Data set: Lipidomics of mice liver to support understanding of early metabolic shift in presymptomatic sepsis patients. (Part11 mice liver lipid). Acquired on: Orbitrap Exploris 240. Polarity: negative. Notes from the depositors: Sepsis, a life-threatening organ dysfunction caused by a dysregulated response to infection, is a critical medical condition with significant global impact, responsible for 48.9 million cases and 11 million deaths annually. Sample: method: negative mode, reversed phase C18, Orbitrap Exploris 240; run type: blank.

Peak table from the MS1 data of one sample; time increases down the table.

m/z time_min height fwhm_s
366.911 12.09 2.8e4 54
842.731 12.10 2.6e4 5
362.935 12.15 4.9e4 26
764.781 12.15 4.0e4 30
504.804 12.15 3.3e4 6
391.887 12.16 3.1e4 10
684.828 12.16 2.8e4 4
324.882 12.17 3.0e4 66
758.764 12.18 2.6e4 14
508.816 12.19 3.6e4 26
842.794 12.19 2.7e4 11
640.838 12.20 2.6e4 21
593.853 12.21 3.0e4 8
557.815 12.22 3.1e4 58
371.901 12.22 2.9e4 41
544.839 12.23 3.3e4 8
344.885 12.23 2.8e4 17
352.854 12.26 3.2e4 5
200.859 12.27 8.3e4 5
257.955 12.28 3.3e4 41
826.752 12.28 3.1e4 9
305.927 12.29 4.8e4 57
227.495 12.29 3.0e4 50
535.288 12.30 2.6e4 5
362.940 12.32 3.9e4 3
728.812 12.32 2.9e4 17
440.909 12.33 2.8e4 21
718.790 12.35 3.2e4 9
424.843 12.35 3.2e4 10
590.834 12.35 3.0e4 13
427.858 12.35 2.8e4 35
608.330 12.36 3.5e4 3
562.817 12.36 3.3e4 35
690.777 12.36 3.0e4 13
258.952 12.36 2.9e4 51
770.796 12.36 2.8e4 11
503.140 12.36 2.6e4 19
222.028 12.38 3.3e4 18
501.859 12.39 3.3e4 12
616.839 12.39 3.2e4 41
362.935 12.40 3.6e4 11
842.735 12.42 3.1e4 5
374.846 12.42 3.0e4 68
384.875 12.43 5.8e4 21
535.288 12.43 2.8e4 33
526.849 12.44 3.0e4 39
706.760 12.46 2.6e4 15
219.950 12.47 4.2e4 11
568.832 12.47 3.7e4 7
774.747 12.47 3.1e4 9
832.769 12.47 2.9e4 5
306.909 12.47 2.7e4 11
684.826 12.48 3.7e4 40
790.781 12.48 2.8e4 5
593.853 12.49 2.9e4 18
305.936 12.50 8.3e4 3
241.946 12.50 8.1e4 4
361.889 12.50 7.1e4 6
230.843 12.50 7.0e4 5
239.903 12.50 6.6e4 4
313.968 12.50 6.6e4 4
205.988 12.50 6.3e4 4
219.862 12.50 6.0e4 4
365.884 12.50 5.9e4 9
221.889 12.50 5.8e4 14
252.927 12.50 5.3e4 5
550.798 12.50 5.2e4 3
482.811 12.50 4.7e4 4
203.978 12.50 4.3e4 20
512.166 12.50 4.3e4 9
618.784 12.50 4.2e4 9
429.877 12.50 4.2e4 6
231.871 12.50 4.0e4 13
299.919 12.50 3.6e4 27
217.850 12.50 3.3e4 25
284.856 12.50 3.0e4 5
447.850 12.50 2.6e4 8
351.941 12.50 2.6e4 8
227.796 12.51 3.1e4 5
275.824 12.51 2.6e4 10
497.864 12.52 3.6e4 13
619.786 12.52 3.1e4 21
566.775 12.52 2.8e4 13
440.828 12.52 2.7e4 6
780.761 12.56 3.5e4 61
656.809 12.56 3.3e4 9
336.931 12.56 3.0e4 40
1036.233 12.56 2.7e4 3
362.940 12.58 3.7e4 7
212.946 12.58 3.2e4 71
233.155 12.58 2.8e4 38
624.794 12.60 3.1e4 12
842.732 12.60 2.8e4 5
504.804 12.60 2.7e4 19
541.839 12.62 2.6e4 13
489.829 12.63 6.3e4 29
302.899 12.63 3.6e4 30
544.840 12.63 2.9e4 15
706.760 12.65 3.8e4 10
826.752 12.65 3.4e4 5
728.812 12.67 3.0e4 23
258.952 12.68 3.0e4 5
590.834 12.69 3.2e4 18
587.836 12.69 3.2e4 33
310.905 12.69 3.0e4 29
568.831 12.69 2.6e4 6
557.816 12.70 3.5e4 29
272.959 12.72 3.5e4 24
572.791 12.72 3.0e4 37
619.786 12.72 2.8e4 9
692.778 12.72 2.7e4 10
309.861 12.72 2.7e4 4
225.002 12.72 2.7e4 8
348.928 12.72 2.6e4 15
622.789 12.73 2.9e4 5
427.858 12.74 3.4e4 7
656.809 12.74 3.3e4 21
234.761 12.74 3.3e4 19
598.854 12.74 2.6e4 28
317.892 12.75 2.8e4 11
231.917 12.77 8.3e4 13
367.906 12.77 6.2e4 3
330.878 12.77 3.3e4 7
241.946 12.77 3.3e4 13
301.863 12.77 2.8e4 5
336.931 12.77 2.6e4 5
618.784 12.78 4.7e4 5
608.331 12.78 3.0e4 14
441.892 12.79 3.5e4 17
644.789 12.80 5.0e4 6
520.832 12.80 3.9e4 35
328.881 12.80 2.7e4 44
842.796 12.80 2.6e4 11
625.803 12.80 2.6e4 11
690.843 12.81 3.4e4 25
473.852 12.82 3.4e4 13
593.853 12.82 3.3e4 19
231.871 12.82 2.6e4 18
243.947 12.85 3.0e4 10
790.782 12.87 3.3e4 27
227.796 12.87 3.2e4 7
211.949 12.87 3.2e4 23
391.887 12.89 2.8e4 49
826.753 12.89 2.8e4 14
200.859 12.90 7.7e4 6
311.875 12.90 2.8e4 35
786.772 12.90 2.8e4 18
329.085 12.91 2.8e4 20
550.796 12.91 2.6e4 11
362.934 12.93 3.4e4 20
433.871 12.93 3.3e4 16
564.830 12.94 3.1e4 31
764.781 12.95 3.3e4 25
273.827 12.95 2.8e4 25
588.820 12.98 3.1e4 30
263.852 13.00 4.5e4 19
355.158 13.00 2.8e4 13
253.960 13.02 2.7e4 11
526.849 13.02 2.7e4 4
263.889 13.03 8.4e4 19
309.860 13.03 3.5e4 7
352.854 13.04 5.1e4 3
225.798 13.05 5.8e4 3
517.112 13.05 2.7e4 9
308.935 13.06 5.5e4 22
317.892 13.06 3.6e4 9
306.858 13.08 3.1e4 38
347.020 13.10 2.7e4 9
222.028 13.11 2.6e4 12
780.824 13.12 2.8e4 5
243.955 13.12 2.7e4 6
309.174 13.13 3.3e4 9
593.853 13.13 3.3e4 5
460.104 13.13 2.7e4 16
416.074 13.14 5.0e4 10
460.875 13.14 3.9e4 7
299.866 13.15 6.2e4 30
418.071 13.15 5.7e4 10
512.166 13.15 5.5e4 24
503.140 13.15 4.0e4 15
442.894 13.15 3.3e4 9
344.884 13.15 3.2e4 11
446.103 13.15 3.2e4 6
340.203 13.15 3.0e4 13
371.901 13.15 2.7e4 5
300.003 13.16 3.3e4 20
307.897 13.16 2.7e4 10
1188.157 13.17 8.6e4 5
543.224 13.18 6.8e4 21
1214.247 13.18 5.6e4 3
227.493 13.18 5.0e4 5
561.229 13.18 4.4e4 13
630.807 13.18 4.1e4 7
354.912 13.18 3.2e4 8
379.921 13.18 2.8e4 6
1237.222 13.20 4.5e4 3
453.866 13.20 3.7e4 7
770.794 13.21 5.1e4 5
346.882 13.21 3.4e4 18
457.879 13.22 4.6e4 12
324.942 13.22 3.3e4 21
208.936 13.22 3.0e4 9
396.147 13.22 3.0e4 10
465.247 13.23 5.7e4 17
238.871 13.23 3.4e4 5
305.215 13.23 3.3e4 16
401.882 13.23 3.1e4 14
495.243 13.24 4.8e4 20
467.190 13.25 5.7e4 25
444.106 13.25 5.0e4 11
593.853 13.25 3.8e4 5
608.192 13.26 4.8e4 6
297.003 13.26 4.7e4 23
496.103 13.26 4.7e4 23
361.889 13.26 3.9e4 7
568.831 13.26 3.8e4 5
239.949 13.26 3.5e4 3
379.156 13.27 4.5e4 24
842.792 13.27 4.3e4 5
227.494 13.27 4.2e4 18
622.856 13.27 3.5e4 6
219.950 13.27 3.4e4 7
459.326 13.27 3.3e4 11
764.781 13.27 3.0e4 5
203.060 13.27 2.9e4 16
223.839 13.27 2.6e4 5
535.289 13.28 7.1e4 22
525.866 13.28 5.2e4 12
378.275 13.28 4.5e4 16
679.368 13.28 3.4e4 4
371.041 13.28 2.6e4 5
562.821 13.29 3.7e4 9
515.115 13.29 3.4e4 20
507.293 13.30 5.6e4 21
234.912 13.30 5.4e4 55
718.788 13.30 4.8e4 10
290.873 13.30 4.2e4 40
228.846 13.30 3.6e4 14
212.929 13.30 3.3e4 20
495.107 13.30 3.2e4 7
246.853 13.30 2.7e4 5
274.960 13.31 5.3e4 10
216.846 13.31 3.4e4 9
365.884 13.31 3.3e4 10
616.224 13.33 7.2e4 19
391.031 13.33 4.1e4 20
366.910 13.33 4.0e4 5
348.984 13.33 3.8e4 10
243.947 13.33 3.8e4 44
446.103 13.33 3.5e4 12
293.179 13.33 3.1e4 9
326.904 13.33 2.6e4 5
495.220 13.34 4.9e4 20
246.965 13.34 4.0e4 28
214.783 13.34 3.1e4 12
271.921 13.34 3.0e4 9
622.535 13.35 4.8e4 11
204.940 13.35 4.2e4 12
460.104 13.35 4.2e4 14
442.893 13.35 3.8e4 11
347.020 13.35 3.4e4 6
582.815 13.35 3.1e4 12
556.807 13.36 4.5e4 12
317.892 13.36 3.6e4 51
401.924 13.36 3.1e4 5
449.312 13.37 4.6e4 37
439.888 13.37 3.5e4 7
400.908 13.37 3.2e4 5
284.924 13.37 3.2e4 13
434.871 13.38 6.0e4 5
708.825 13.38 5.1e4 7
290.934 13.38 4.1e4 39
621.380 13.38 3.5e4 12
205.988 13.38 2.8e4 7
677.544 13.39 6.7e4 9
303.939 13.39 5.3e4 7
965.194 13.39 4.6e4 3
222.028 13.39 3.6e4 14
202.940 13.39 3.5e4 7
225.002 13.39 3.4e4 10
428.845 13.39 3.0e4 8
220.814 13.39 3.0e4 6
244.895 13.39 2.7e4 6
231.917 13.40 5.8e4 11
208.936 13.40 4.4e4 14
574.177 13.40 4.1e4 4
568.835 13.41 4.3e4 12
383.189 13.41 3.8e4 7
435.894 13.42 4.2e4 11
446.845 13.42 4.1e4 7
579.334 13.42 4.0e4 22
459.326 13.42 3.7e4 16
432.857 13.42 3.4e4 4
309.174 13.42 3.2e4 7
394.892 13.44 6.1e4 41
302.899 13.44 5.1e4 31
588.825 13.44 5.0e4 12
486.881 13.44 4.1e4 12
389.891 13.45 3.7e4 28
460.875 13.45 3.5e4 9
230.900 13.45 3.5e4 9
634.822 13.46 6.8e4 27
416.074 13.46 4.8e4 22
360.857 13.46 4.6e4 27
1011.201 13.46 4.0e4 6
764.780 13.46 3.8e4 14
456.863 13.47 4.4e4 7
229.874 13.47 4.2e4 28
355.158 13.47 4.0e4 10
244.888 13.47 3.9e4 7
379.156 13.47 3.8e4 7
660.824 13.48 6.5e4 33
780.824 13.48 5.9e4 7
698.795 13.48 3.3e4 6
238.871 13.48 3.1e4 5
1003.170 13.49 7.4e4 3
462.879 13.49 6.7e4 48
358.860 13.49 5.9e4 59
876.145 13.49 5.6e4 3
609.329 13.49 4.8e4 33
434.872 13.49 4.1e4 12
404.882 13.49 3.4e4 4
796.800 13.49 3.4e4 7
696.794 13.49 2.7e4 9
875.144 13.50 6.2e4 5
289.938 13.50 3.6e4 20
1001.171 13.51 6.1e4 8
582.814 13.51 2.7e4 5
492.898 13.52 6.8e4 160
296.882 13.52 3.8e4 14
311.944 13.52 2.8e4 6
1019.222 13.53 5.7e4 3
588.834 13.53 2.8e4 5
1021.217 13.54 5.3e4 3
695.546 13.54 4.1e4 7
593.122 13.54 3.7e4 5
374.846 13.54 2.7e4 11
327.921 13.56 7.9e4 161
507.294 13.56 3.3e4 20
311.934 13.56 3.2e4 4
520.839 13.57 3.6e4 4
498.915 13.57 3.4e4 11
383.189 13.57 3.3e4 13
1111.250 13.58 6.7e4 3
702.810 13.58 6.1e4 125
305.917 13.58 3.6e4 10
714.775 13.58 2.9e4 16
219.950 13.58 2.8e4 22
452.863 13.59 4.2e4 5
457.879 13.59 4.1e4 26
1029.188 13.59 3.1e4 3
238.871 13.59 3.0e4 29
293.179 13.59 2.6e4 23
530.867 13.60 7.7e4 36
622.857 13.60 4.7e4 7
469.869 13.60 3.5e4 9
614.830 13.60 3.3e4 37
202.073 13.60 2.7e4 5
364.938 13.60 2.7e4 17
1262.178 13.61 7.4e4 3
593.853 13.61 3.7e4 51
227.494 13.61 3.5e4 21
357.878 13.61 2.6e4 22
295.043 13.62 4.7e4 23
525.866 13.62 4.1e4 13
1187.268 13.62 3.7e4 3
404.882 13.62 3.4e4 10
1115.210 13.62 3.3e4 8
680.370 13.62 3.1e4 21
205.988 13.62 2.8e4 9
225.002 13.62 2.6e4 6
560.885 13.63 6.4e4 31
342.051 13.63 4.5e4 5
838.784 13.63 4.3e4 11
642.836 13.63 3.2e4 7
514.834 13.63 3.0e4 17
1116.214 13.64 5.2e4 6
696.793 13.64 3.8e4 9
512.166 13.64 2.6e4 5
774.809 13.65 4.9e4 10
773.482 13.65 4.4e4 3
728.812 13.65 3.8e4 27
626.253 13.65 2.6e4 12
340.203 13.65 2.6e4 27
724.503 13.66 4.1e4 3
656.516 13.66 3.8e4 3
647.484 13.66 3.3e4 3
334.897 13.66 3.0e4 43
701.479 13.66 2.8e4 3
510.821 13.66 2.6e4 15
740.368 13.67 5.1e4 4
751.348 13.67 4.2e4 5
460.104 13.67 4.0e4 8
308.935 13.67 3.5e4 14
579.334 13.67 3.3e4 7
677.545 13.67 3.1e4 10
556.807 13.67 2.7e4 25
318.023 13.67 2.6e4 5
297.003 13.69 2.9e4 6
328.904 13.70 3.4e4 12
